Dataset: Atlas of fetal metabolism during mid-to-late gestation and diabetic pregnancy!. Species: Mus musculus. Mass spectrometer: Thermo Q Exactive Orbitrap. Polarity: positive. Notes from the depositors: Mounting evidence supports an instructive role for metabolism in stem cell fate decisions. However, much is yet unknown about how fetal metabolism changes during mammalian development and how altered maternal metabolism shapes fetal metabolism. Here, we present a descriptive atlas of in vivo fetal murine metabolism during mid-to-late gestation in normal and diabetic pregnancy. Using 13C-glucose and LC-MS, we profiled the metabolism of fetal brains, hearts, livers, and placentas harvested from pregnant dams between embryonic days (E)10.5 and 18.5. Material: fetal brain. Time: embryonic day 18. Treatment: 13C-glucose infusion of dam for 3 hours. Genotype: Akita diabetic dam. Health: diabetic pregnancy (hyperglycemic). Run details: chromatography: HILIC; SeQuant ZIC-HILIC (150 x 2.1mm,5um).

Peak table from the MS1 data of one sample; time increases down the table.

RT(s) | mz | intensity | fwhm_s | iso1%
317 | 256.165 | 9.5e4 | 65 | -
317 | 327.007 | 7.1e4 | 46 | -
317 | 301.010 | 5.6e4 | 34 | -
317 | 512.172 | 5.6e4 | 18 | -
317 | 501.055 | 5.0e4 | 19 | -
317 | 423.182 | 4.8e4 | 217 | -
317 | 527.051 | 4.1e4 | 25 | -
317 | 412.139 | 3.9e4 | 22 | -
317 | 382.092 | 3.6e4 | 16 | -
317 | 320.188 | 3.1e4 | 40 | -
317 | 212.078 | 3.1e4 | 40 | -
317 | 165.031 | 2.8e4 | 28 | -
317 | 246.133 | 2.7e4 | 65 | -
317 | 450.094 | 2.5e4 | 22 | -
317 | 134.100 | 2.5e4 | 28 | -
317 | 244.117 | 2.4e4 | 46 | -
317 | 406.181 | 2.3e4 | 37 | -
317 | 634.164 | 2.2e4 | 12 | -
317 | 653.089 | 2.2e4 | 16 | -
317 | 461.033 | 1.8e4 | 12 | -
317 | 332.184 | 1.7e4 | 19 | -
317 | 587.091 | 1.5e4 | 19 | -
317 | 150.112 | 1.4e4 | 71 | -
320 | 348.141 | 2.2e5 | 18 | -
320 | 222.097 | 2.1e5 | 31 | 9
320 | 212.012 | 1.7e5 | 37 | -
320 | 212.126 | 1.2e5 | 34 | -
320 | 204.086 | 1.2e5 | 40 | -
320 | 162.112 | 9.2e4 | 25 | -
320 | 245.015 | 7.8e4 | 37 | -
320 | 201.020 | 6.3e4 | 18 | -
320 | 322.051 | 5.4e4 | 22 | -
320 | 448.181 | 5.3e4 | 18 | -
320 | 212.074 | 5.0e4 | 40 | -
320 | 201.125 | 4.8e4 | 22 | -
320 | 197.058 | 4.5e4 | 22 | -
320 | 188.128 | 4.4e4 | 34 | -
320 | 212.117 | 4.4e4 | 43 | -
320 | 238.128 | 3.5e4 | 25 | -
320 | 512.098 | 3.4e4 | 16 | -
